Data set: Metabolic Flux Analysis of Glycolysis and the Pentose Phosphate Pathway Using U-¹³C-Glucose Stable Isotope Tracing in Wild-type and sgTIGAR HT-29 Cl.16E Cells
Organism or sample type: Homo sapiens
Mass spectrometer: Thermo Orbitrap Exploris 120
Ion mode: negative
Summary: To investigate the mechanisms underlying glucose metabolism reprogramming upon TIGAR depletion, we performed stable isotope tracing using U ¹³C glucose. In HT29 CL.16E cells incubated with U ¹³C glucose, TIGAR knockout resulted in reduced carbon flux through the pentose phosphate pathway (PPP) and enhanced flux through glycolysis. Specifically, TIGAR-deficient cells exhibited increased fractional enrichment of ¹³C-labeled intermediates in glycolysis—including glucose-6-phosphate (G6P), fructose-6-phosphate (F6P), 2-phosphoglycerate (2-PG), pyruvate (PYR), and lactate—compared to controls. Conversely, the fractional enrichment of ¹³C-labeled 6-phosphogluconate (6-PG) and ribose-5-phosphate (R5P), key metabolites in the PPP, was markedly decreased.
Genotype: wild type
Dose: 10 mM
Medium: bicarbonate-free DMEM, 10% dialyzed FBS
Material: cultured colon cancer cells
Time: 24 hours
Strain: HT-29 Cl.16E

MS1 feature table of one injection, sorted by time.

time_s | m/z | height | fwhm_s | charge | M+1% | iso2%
218 | 98.949 | 3.6e5 | 3 | - | - | -
218 | 172.830 | 3.3e5 | 4 | - | - | -
218 | 518.606 | 3.1e5 | 4 | - | - | -
219 | 199.805 | 1.4e6 | 4 | - | - | -
219 | 119.073 | 7.9e5 | 10 | - | - | -
219 | 76.031 | 6.9e5 | 2 | - | - | -
219 | 564.585 | 2.0e5 | 2 | - | - | -
219 | 174.840 | 1.9e5 | 2 | - | - | -
219 | 281.249 | 3.8e5 | 13 | - | - | -
219 | 130.042 | 3.7e5 | 5 | - | - | -
219 | 812.394 | 2.7e5 | 3 | - | - | -
219 | 147.045 | 2.2e5 | 11 | - | - | -
219 | 195.811 | 1.9e6 | 4 | - | - | -
219 | 135.895 | 1.7e6 | 2 | - | - | -
219 | 123.048 | 4.7e5 | 6 | - | - | -
219 | 114.921 | 3.4e5 | 9 | - | - | -
220 | 153.869 | 9.8e5 | 1 | - | - | -
220 | 162.839 | 7.9e5 | 2 | - | - | -
220 | 117.066 | 2.8e5 | 14 | - | - | -
220 | 253.217 | 1.9e5 | 11 | - | - | -
220 | 182.930 | 1.5e6 | 4 | 1 | 15 | 45
220 | 283.264 | 4.3e5 | 12 | - | - | -
220 | 295.820 | 2.0e5 | 3 | - | - | -
220 | 144.866 | 2.6e5 | 4 | - | - | -
220 | 146.863 | 2.0e5 | 5 | - | - | -
220 | 119.947 | 1.5e6 | 2 | - | - | -
220 | 153.869 | 7.8e5 | 1 | - | - | -
220 | 255.822 | 5.0e5 | 2 | - | - | -
220 | 121.944 | 4.9e5 | 4 | - | - | -
220 | 219.845 | 4.8e5 | 2 | - | - | -
220 | 257.819 | 3.8e5 | 2 | - | - | -
220 | 221.842 | 2.9e5 | 2 | - | - | -
221 | 146.966 | 1.1e6 | 2 | - | - | -
221 | 284.775 | 2.7e5 | 6 | - | - | -
221 | 309.941 | 2.2e5 | 1 | - | - | -
221 | 167.066 | 7.0e5 | 2 | - | - | -
222 | 118.970 | 2.7e5 | 2 | - | - | -
222 | 135.921 | 2.1e5 | 2 | - | - | -
222 | 114.056 | 1.4e6 | 8 | - | - | -
222 | 156.991 | 9.9e5 | 1 | - | - | -
222 | 116.973 | 8.6e5 | 2 | - | - | -
222 | 112.922 | 5.5e5 | 2 | - | - | -
222 | 108.902 | 3.1e5 | 2 | - | - | -
222 | 110.899 | 2.0e5 | 3 | - | - | -
222 | 143.991 | 1.9e5 | 2 | - | - | -
222 | 367.105 | 1.2e6 | 2 | 1 | 19 | -
222 | 377.146 | 7.7e5 | 2 | - | - | -
222 | 85.004 | 5.7e5 | 13 | - | - | -
222 | 372.122 | 5.0e5 | 2 | - | - | -
222 | 366.109 | 3.5e5 | 2 | 1 | 15 | 66
222 | 221.060 | 1.9e5 | 2 | - | - | -
223 | 389.085 | 1.8e6 | 1 | - | - | -
223 | 179.056 | 1.7e6 | 2 | 1 | 6 | -
223 | 413.116 | 9.6e5 | 1 | - | - | -
223 | 75.009 | 7.0e5 | 1 | - | - | -
223 | 112.986 | 6.7e5 | 2 | - | - | -
223 | 316.121 | 4.0e5 | 2 | - | - | -
223 | 311.098 | 4.0e5 | 1 | - | - | -
223 | 184.073 | 3.8e5 | 2 | - | - | -
223 | 313.104 | 3.7e5 | 1 | - | - | -
223 | 407.096 | 3.6e5 | 1 | - | - | -
223 | 394.102 | 3.5e5 | 1 | - | - | -
223 | 112.052 | 3.3e5 | 10 | - | - | -
223 | 83.025 | 2.8e5 | 5 | - | - | -
223 | 304.134 | 2.6e5 | 1 | - | - | -
223 | 361.135 | 2.1e5 | 1 | - | - | -
223 | 317.118 | 1.8e6 | 1 | - | - | -
223 | 113.024 | 8.9e5 | 1 | 1 | 10 | -
223 | 455.163 | 8.4e5 | 1 | - | - | -
223 | 119.035 | 7.0e5 | 2 | - | - | -
223 | 286.104 | 5.5e5 | 1 | - | - | -
223 | 76.040 | 5.0e5 | 1 | - | - | -
223 | 154.062 | 4.9e5 | 3 | - | - | -
223 | 269.079 | 4.3e5 | 2 | - | - | -
223 | 278.118 | 3.9e5 | 1 | - | - | -
223 | 333.078 | 3.8e5 | 1 | - | - | -
223 | 211.073 | 3.2e5 | 2 | - | - | -
223 | 275.108 | 2.4e5 | 1 | - | - | -
223 | 87.009 | 2.4e5 | 3 | - | - | -
223 | 255.090 | 2.3e5 | 1 | - | - | -
223 | 120.032 | 2.2e5 | 30 | - | - | -
223 | 312.927 | 2.0e5 | 6 | - | - | -
223 | 302.064 | 1.9e5 | 1 | - | - | -
223 | 149.055 | 1.1e6 | 2 | - | - | -
223 | 201.025 | 1.0e6 | 8 | - | - | -
223 | 90.019 | 8.3e5 | 3 | - | - | -
223 | 158.989 | 4.4e5 | 1 | - | - | -
223 | 183.061 | 3.9e5 | 1 | - | - | -
223 | 371.160 | 3.3e5 | 2 | - | - | -
223 | 131.044 | 2.6e5 | 2 | - | - | -
223 | 143.035 | 2.2e5 | 2 | - | - | -
223 | 71.014 | 1.2e6 | 2 | - | - | -
223 | 136.052 | 8.9e5 | 3 | - | - | -
223 | 85.029 | 6.2e5 | 3 | 1 | 12 | 84
223 | 101.024 | 6.2e5 | 4 | 1 | 9 | 24
223 | 100.031 | 6.1e5 | 3 | - | - | -
223 | 161.046 | 3.8e5 | 4 | 1 | 11 | -
223 | 102.046 | 2.9e5 | 2 | - | - | -
223 | 117.038 | 2.6e5 | 2 | - | - | -
223 | 77.015 | 2.0e5 | 2 | - | - | -
223 | 134.036 | 2.0e5 | 1 | - | - | -
224 | 167.066 | 1.7e6 | 2 | - | - | -
224 | 157.994 | 4.9e5 | 1 | - | - | -
224 | 73.030 | 3.0e5 | 7 | - | - | -
224 | 112.923 | 4.5e5 | 10 | - | - | -
224 | 172.001 | 3.0e5 | 2 | - | - | -
225 | 132.946 | 2.0e6 | 2 | - | - | -
225 | 167.066 | 1.0e6 | 2 | - | - | -
225 | 116.072 | 6.7e5 | 7 | - | - | -
225 | 152.996 | 2.1e5 | 1 | - | - | -
227 | 526.852 | 4.5e5 | 7 | - | - | -
227 | 112.052 | 3.9e5 | 8 | - | - | -
227 | 724.804 | 2.0e5 | 6 | - | - | -
227 | 1014.739 | 1.9e5 | 6 | - | - | -
227 | 426.877 | 1.3e6 | 7 | 1 | 14 | -
227 | 152.996 | 9.6e5 | 2 | - | - | -
227 | 622.831 | 7.4e5 | 7 | - | - | -
227 | 631.905 | 3.6e5 | 8 | - | - | -
227 | 156.994 | 9.2e5 | 5 | - | - | -
227 | 156.006 | 7.9e5 | 3 | - | - | -
227 | 624.829 | 6.6e5 | 6 | - | - | -
227 | 230.923 | 4.7e5 | 7 | - | - | -
227 | 156.996 | 4.3e5 | 5 | - | - | -
227 | 1039.786 | 2.8e5 | 5 | - | - | -
227 | 396.979 | 2.4e5 | 8 | - | - | -
227 | 156.984 | 1.9e5 | 5 | - | - | -
227 | 330.898 | 8.4e5 | 7 | - | - | -
227 | 156.987 | 5.4e5 | 3 | - | - | -
227 | 352.930 | 2.4e5 | 3 | - | - | -
227 | 626.827 | 1.9e5 | 6 | - | - | -
228 | 818.786 | 5.4e5 | 7 | - | - | -
228 | 924.833 | 4.6e5 | 7 | 1 | 31 | -
228 | 159.992 | 3.6e5 | 7 | - | - | -
228 | 256.972 | 2.7e5 | 5 | - | - | -
228 | 88.040 | 2.7e5 | 7 | - | - | -
228 | 689.813 | 2.0e5 | 7 | - | - | -
228 | 202.079 | 2.0e6 | 8 | 1 | 16 | -
228 | 203.087 | 1.1e6 | 8 | - | - | -
228 | 436.946 | 6.5e5 | 10 | - | - | -
228 | 201.071 | 4.4e5 | 7 | - | - | -
228 | 981.744 | 2.9e5 | 6 | - | - | -
228 | 918.760 | 2.8e5 | 7 | - | - | -
228 | 232.921 | 2.0e5 | 5 | - | - | -
228 | 532.925 | 1.7e6 | 10 | - | - | -
228 | 328.900 | 1.7e6 | 7 | - | - | -
228 | 355.946 | 9.4e5 | 7 | - | - | -
228 | 604.865 | 5.1e5 | 8 | 1 | 19 | -
228 | 687.814 | 3.1e5 | 7 | - | - | -
228 | 312.933 | 2.3e5 | 6 | - | - | -
228 | 662.767 | 2.0e5 | 8 | - | - | -
228 | 450.942 | 2.0e5 | 2 | - | - | -
228 | 630.902 | 1.8e6 | 9 | - | - | -
228 | 688.809 | 9.2e5 | 8 | - | - | -
228 | 826.856 | 7.7e5 | 8 | 1 | 25 | -
228 | 428.875 | 7.3e5 | 7 | - | - | -
228 | 632.900 | 7.0e5 | 9 | 1 | 21 | -
228 | 506.888 | 6.7e5 | 8 | - | - | -
228 | 337.974 | 3.7e5 | 11 | 1 | 28 | -
228 | 651.876 | 2.5e5 | 4 | - | - | -
228 | 787.790 | 2.3e5 | 4 | - | - | -
229 | 942.805 | 1.5e6 | 6 | 1 | 21 | 29
229 | 134.943 | 7.4e5 | 8 | - | - | -
229 | 720.808 | 5.9e5 | 7 | 1 | 19 | 99
229 | 534.923 | 5.7e5 | 9 | - | - | -
229 | 916.762 | 3.3e5 | 7 | - | - | -
229 | 784.788 | 1.6e6 | 7 | - | - | -
229 | 728.879 | 1.4e6 | 8 | - | - | -
229 | 158.995 | 8.0e5 | 6 | - | - | -
229 | 982.740 | 6.7e5 | 7 | - | - | -
229 | 845.831 | 6.2e5 | 5 | - | - | -
229 | 730.877 | 6.1e5 | 8 | - | - | -
229 | 494.957 | 2.7e5 | 8 | - | - | -
229 | 822.782 | 2.3e5 | 6 | - | - | -
229 | 93.648 | 2.0e5 | 4 | - | - | -
229 | 355.919 | 1.9e5 | 6 | - | - | -
229 | 686.811 | 1.9e6 | 8 | - | - | -
229 | 882.765 | 1.5e6 | 7 | 1 | 25 | 64
229 | 846.826 | 8.6e5 | 5 | 1 | 20 | 21
229 | 71.875 | 7.4e5 | 6 | - | - | -
229 | 606.862 | 3.0e5 | 7 | - | - | -
229 | 508.887 | 2.6e5 | 4 | - | - | -
229 | 690.808 | 2.5e5 | 6 | - | - | -
230 | 310.934 | 8.3e5 | 7 | - | - | -
230 | 1040.782 | 6.3e5 | 5 | 1 | 31 | 36
230 | 82.762 | 4.1e5 | 5 | - | - | -
230 | 490.857 | 3.7e5 | 7 | - | - | -
230 | 984.738 | 3.2e5 | 5 | 1 | 30 | -
230 | 72.098 | 3.0e5 | 6 | - | - | -
230 | 920.758 | 2.1e5 | 6 | - | - | -
230 | 1038.783 | 8.9e5 | 5 | - | - | -
230 | 156.006 | 8.8e5 | 1 | - | - | -
230 | 356.941 | 7.7e5 | 6 | 1 | 16 | -
230 | 524.854 | 7.0e5 | 7 | - | - | -
230 | 729.882 | 3.2e5 | 8 | - | - | -
230 | 632.860 | 2.2e5 | 4 | - | - | -
230 | 240.992 | 2.1e5 | 5 | - | - | -
230 | 588.834 | 1.3e6 | 8 | 1 | 13 | 44
230 | 650.872 | 1.3e6 | 6 | - | - | -
230 | 843.833 | 1.0e6 | 5 | - | - | -
230 | 786.786 | 9.6e5 | 8 | - | - | -
230 | 748.849 | 9.2e5 | 6 | 1 | 24 | 17
230 | 454.918 | 9.0e5 | 6 | - | - | -
230 | 552.894 | 7.2e5 | 6 | 1 | 18 | -
230 | 820.783 | 5.3e5 | 7 | 1 | 19 | -
230 | 142.975 | 3.8e5 | 7 | - | - | -
230 | 338.929 | 2.9e5 | 7 | - | - | -
230 | 886.762 | 2.8e5 | 7 | - | - | -
230 | 139.976 | 2.5e5 | 4 | - | - | -
230 | 436.906 | 2.4e5 | 6 | - | - | -
230 | 430.873 | 2.1e5 | 3 | - | - | -
230 | 980.742 | 8.7e5 | 7 | - | - | -
230 | 828.854 | 4.0e5 | 8 | 1 | 29 | 36
230 | 788.785 | 2.9e5 | 7 | - | - | -
230 | 926.831 | 2.7e5 | 7 | - | - | -
230 | 356.947 | 1.9e5 | 5 | - | - | -
231 | 408.911 | 8.8e5 | 7 | - | - | -
231 | 785.791 | 3.3e5 | 7 | - | - | -
231 | 410.910 | 2.6e5 | 7 | - | - | -
231 | 449.937 | 2.1e5 | 2 | - | - | -
231 | 152.996 | 1.7e6 | 2 | 1 | 5 | -
231 | 156.006 | 1.5e6 | 1 | - | - | -
231 | 533.928 | 3.3e5 | 6 | - | - | -
231 | 299.002 | 2.5e5 | 10 | - | - | -
231 | 544.904 | 2.5e5 | 2 | - | - | -
231 | 253.983 | 2.4e5 | 2 | - | - | -
231 | 983.744 | 1.9e5 | 4 | - | - | -
231 | 250.973 | 2.8e5 | 2 | - | - | -
231 | 203.023 | 2.3e5 | 22 | - | - | -
231 | 446.927 | 2.3e5 | 2 | - | - | -
232 | 156.006 | 1.2e6 | 1 | - | - | -
232 | 338.969 | 6.2e5 | 10 | 1 | 13 | -
233 | 128.035 | 1.3e6 | 4 | - | - | -
233 | 116.072 | 5.3e5 | 14 | - | - | -
233 | 964.767 | 2.2e5 | 5 | - | - | -
233 | 672.835 | 1.9e5 | 10 | - | - | -
233 | 167.066 | 6.1e5 | 2 | - | - | -
233 | 670.837 | 4.8e5 | 8 | - | - | -
233 | 159.965 | 4.6e5 | 4 | - | - | -
233 | 768.814 | 4.4e5 | 7 | - | - | -
233 | 866.791 | 3.3e5 | 5 | - | - | -
233 | 712.905 | 2.4e5 | 4 | 1 | 21 | -
233 | 868.789 | 1.9e5 | 6 | - | - | -
233 | 516.951 | 3.2e5 | 5 | 1 | 14 | -
233 | 770.812 | 2.3e5 | 8 | - | - | -
234 | 130.087 | 7.0e5 | 19 | - | - | -
234 | 217.003 | 6.0e5 | 18 | - | - | -
234 | 118.051 | 1.6e6 | 2 | 1 | 7 | -
234 | 157.994 | 7.8e5 | 2 | 1 | 5 | -
234 | 320.997 | 7.7e5 | 5 | 1 | 9 | 9
234 | 418.974 | 6.0e5 | 4 | - | - | -
234 | 74.024 | 4.0e5 | 3 | - | - | -
234 | 74.025 | 6.4e5 | 3 | - | - | -
234 | 420.112 | 3.4e5 | 3 | - | - | -
234 | 614.928 | 3.2e5 | 5 | - | - | -
234 | 480.133 | 2.6e5 | 2 | - | - | -
235 | 118.041 | 1.4e6 | 3 | - | - | -
235 | 167.066 | 1.3e6 | 2 | - | - | -
235 | 158.989 | 7.8e5 | 2 | - | - | -
235 | 322.135 | 5.5e5 | 3 | - | - | -
235 | 89.043 | 5.4e5 | 3 | - | - | -
235 | 265.043 | 4.5e5 | 3 | - | - | -
235 | 113.024 | 2.7e5 | 4 | - | - | -
235 | 112.986 | 2.6e5 | 6 | - | - | -
235 | 216.028 | 2.5e5 | 4 | - | - | -
235 | 223.020 | 4.3e5 | 6 | - | - | -
235 | 161.046 | 3.2e5 | 3 | - | - | -
235 | 85.029 | 2.5e5 | 4 | - | - | -
235 | 405.171 | 2.4e5 | 2 | - | - | -
235 | 358.112 | 2.4e5 | 3 | - | - | -
235 | 200.054 | 2.3e5 | 4 | - | - | -
235 | 219.099 | 2.0e5 | 2 | - | - | -
235 | 572.860 | 2.8e5 | 9 | - | - | -
236 | 85.004 | 5.2e5 | 14 | - | - | -
236 | 89.024 | 1.0e6 | 11 | 1 | 4 | -
236 | 221.031 | 9.5e5 | 3 | 1 | 7 | -
236 | 119.017 | 4.6e5 | 3 | - | - | -
236 | 235.974 | 2.1e5 | 6 | - | - | -
236 | 198.055 | 2.0e5 | 2 | - | - | -
236 | 159.965 | 5.1e5 | 2 | - | - | -
236 | 83.025 | 2.4e5 | 10 | - | - | -
236 | 132.030 | 2.0e5 | 3 | - | - | -
236 | 298.130 | 2.0e5 | 5 | 1 | 16 | -
237 | 242.044 | 5.7e5 | 3 | 1 | 10 | -
237 | 752.840 | 2.0e5 | 8 | 1 | 26 | -
238 | 654.863 | 2.3e5 | 8 | - | - | -
239 | 108.029 | 2.6e5 | 4 | - | - | -
239 | 209.077 | 2.3e5 | 3 | - | - | -
239 | 159.965 | 4.7e5 | 4 | - | - | -
240 | 116.973 | 4.0e5 | 6 | - | - | -
241 | 143.991 | 3.2e5 | 7 | - | - | -
241 | 162.940 | 2.5e5 | 9 | - | - | -
241 | 154.062 | 3.5e5 | 1 | - | - | -
241 | 164.072 | 3.0e5 | 1 | - | - | -
241 | 154.947 | 3.0e5 | 10 | - | - | -
242 | 172.958 | 2.1e5 | 9 | - | - | -
242 | 139.043 | 1.8e6 | 1 | - | - | -
242 | 203.029 | 2.8e5 | 8 | - | - | -
242 | 188.010 | 2.3e5 | 1 | - | - | -
242 | 135.030 | 5.6e5 | 1 | - | - | -
243 | 92.034 | 1.7e6 | 2 | - | - | -
243 | 118.051 | 1.1e6 | 3 | - | - | -
243 | 154.062 | 8.8e5 | 2 | - | - | -
243 | 228.028 | 4.7e5 | 3 | - | - | -
243 | 283.091 | 6.6e5 | 2 | 1 | 11 | -
243 | 231.002 | 5.6e5 | 3 | 1 | 6 | 10
243 | 299.065 | 4.0e5 | 2 | 1 | 10 | 7
243 | 271.091 | 2.4e5 | 3 | 1 | 10 | -
243 | 128.035 | 1.6e6 | 16 | - | - | -
243 | 215.029 | 1.5e6 | 4 | 1 | 6 | -
243 | 212.054 | 1.1e6 | 3 | 1 | 9 | -
244 | 77.015 | 9.2e5 | 2 | - | - | -
244 | 164.072 | 3.1e5 | 2 | - | - | -
244 | 305.023 | 1.9e5 | 13 | - | - | -
244 | 159.965 | 2.5e5 | 3 | - | - | -
245 | 75.009 | 3.1e5 | 4 | - | - | -
245 | 201.026 | 1.2e6 | 22 | - | - | -
245 | 143.991 | 3.7e5 | 3 | - | - | -
245 | 124.007 | 1.8e6 | 1 | - | - | -
246 | 146.966 | 6.1e5 | 7 | - | - | -
246 | 126.003 | 2.7e5 | 1 | - | - | -
246 | 77.015 | 1.9e6 | 2 | - | - | -
246 | 224.021 | 9.1e5 | 3 | - | - | -
246 | 138.040 | 5.2e5 | 3 | - | - | -
246 | 130.062 | 2.7e5 | 1 | - | - | -
246 | 221.984 | 2.1e5 | 2 | - | - | -
246 | 308.066 | 2.0e5 | 2 | - | - | -
246 | 167.021 | 9.5e5 | 1 | 1 | 5 | -
246 | 89.024 | 7.9e5 | 3 | - | - | -
246 | 79.957 | 5.5e5 | 1 | - | - | -
246 | 224.959 | 4.8e5 | 2 | - | - | -
246 | 302.014 | 2.1e5 | 1 | - | - | -
246 | 265.048 | 2.0e5 | 1 | - | - | -
246 | 194.906 | 2.0e5 | 6 | - | - | -
247 | 92.034 | 1.8e6 | 3 | - | - | -
247 | 286.040 | 9.7e5 | 2 | - | - | -
247 | 206.010 | 4.5e5 | 2 | - | - | -
247 | 90.047 | 2.4e5 | 1 | - | - | -
247 | 117.019 | 2.5e5 | 3 | - | - | -
247 | 125.011 | 1.4e6 | 1 | - | - | -
247 | 130.051 | 1.1e6 | 3 | - | - | -
247 | 221.966 | 3.5e5 | 3 | - | - | -
247 | 743.942 | 2.3e5 | 3 | - | - | -
247 | 92.034 | 1.8e6 | 4 | - | - | -
247 | 596.945 | 4.5e5 | 2 | 1 | 20 | 37
247 | 164.072 | 3.8e5 | 6 | - | - | -
247 | 179.056 | 2.9e5 | 5 | - | - | -
247 | 449.948 | 2.4e5 | 2 | - | - | -
248 | 118.051 | 1.9e6 | 1 | - | - | -
248 | 126.012 | 7.4e5 | 2 | - | - | -
248 | 116.929 | 6.0e5 | 9 | - | - | -
248 | 108.029 | 4.7e5 | 3 | - | - | -
248 | 574.963 | 3.1e5 | 2 | - | - | -
248 | 411.992 | 3.0e5 | 2 | - | - | -
248 | 134.895 | 1.5e6 | 2 | - | - | -
248 | 138.040 | 1.0e6 | 3 | - | - | -
248 | 130.062 | 9.1e5 | 2 | - | - | -
248 | 121.033 | 8.1e5 | 3 | - | - | -
248 | 75.009 | 8.1e5 | 4 | - | - | -
248 | 499.051 | 6.5e5 | 2 | - | - | -
248 | 433.975 | 5.7e5 | 3 | - | - | -
248 | 158.939 | 2.3e5 | 3 | - | - | -
248 | 809.019 | 2.2e5 | 2 | - | - | -
248 | 249.022 | 1.7e6 | 2 | - | - | -
248 | 558.989 | 6.1e5 | 2 | 1 | 14 | -
248 | 537.007 | 6.0e5 | 2 | - | - | -
248 | 521.033 | 5.8e5 | 2 | - | - | -
248 | 116.072 | 4.9e5 | 3 | - | - | -
248 | 136.892 | 4.9e5 | 2 | - | - | -
248 | 105.019 | 4.0e5 | 4 | - | - | -
248 | 374.037 | 3.6e5 | 2 | - | - | -
248 | 133.014 | 3.6e5 | 2 | - | - | -
248 | 505.106 | 2.9e5 | 1 | - | - | -
248 | 630.121 | 2.3e5 | 2 | - | - | -
248 | 662.022 | 2.1e5 | 1 | - | - | -
248 | 624.066 | 2.0e5 | 2 | - | - | -
249 | 93.055 | 3.7e5 | 2 | - | - | -
249 | 106.981 | 2.6e5 | 2 | - | - | -
249 | 136.024 | 2.5e5 | 2 | - | - | -
249 | 193.026 | 2.1e5 | 2 | - | - | -
249 | 777.117 | 2.1e5 | 1 | - | - | -
249 | 293.033 | 5.7e5 | 3 | - | - | -
249 | 396.019 | 5.1e5 | 2 | - | - | -
249 | 543.015 | 4.0e5 | 2 | - | - | -
249 | 168.989 | 3.7e5 | 6 | - | - | -
249 | 268.094 | 2.2e5 | 1 | - | - | -
249 | 727.968 | 2.1e5 | 1 | - | - | -
249 | 125.007 | 1.0e6 | 3 | - | - | -
249 | 418.001 | 8.8e5 | 2 | - | - | -
249 | 112.052 | 6.9e5 | 9 | - | - | -
249 | 580.971 | 6.8e5 | 3 | - | - | -
249 | 72.009 | 6.0e5 | 1 | - | - | -
249 | 564.997 | 5.9e5 | 1 | - | - | -
249 | 125.005 | 5.3e5 | 2 | - | - | -
249 | 253.145 | 4.1e5 | 3 | - | - | -
249 | 424.055 | 3.7e5 | 2 | - | - | -
249 | 92.047 | 3.5e5 | 2 | - | - | -
249 | 587.026 | 3.2e5 | 2 | - | - | -
249 | 298.130 | 2.8e5 | 2 | - | - | -
249 | 440.029 | 2.5e5 | 3 | - | - | -
249 | 155.046 | 2.3e5 | 3 | - | - | -
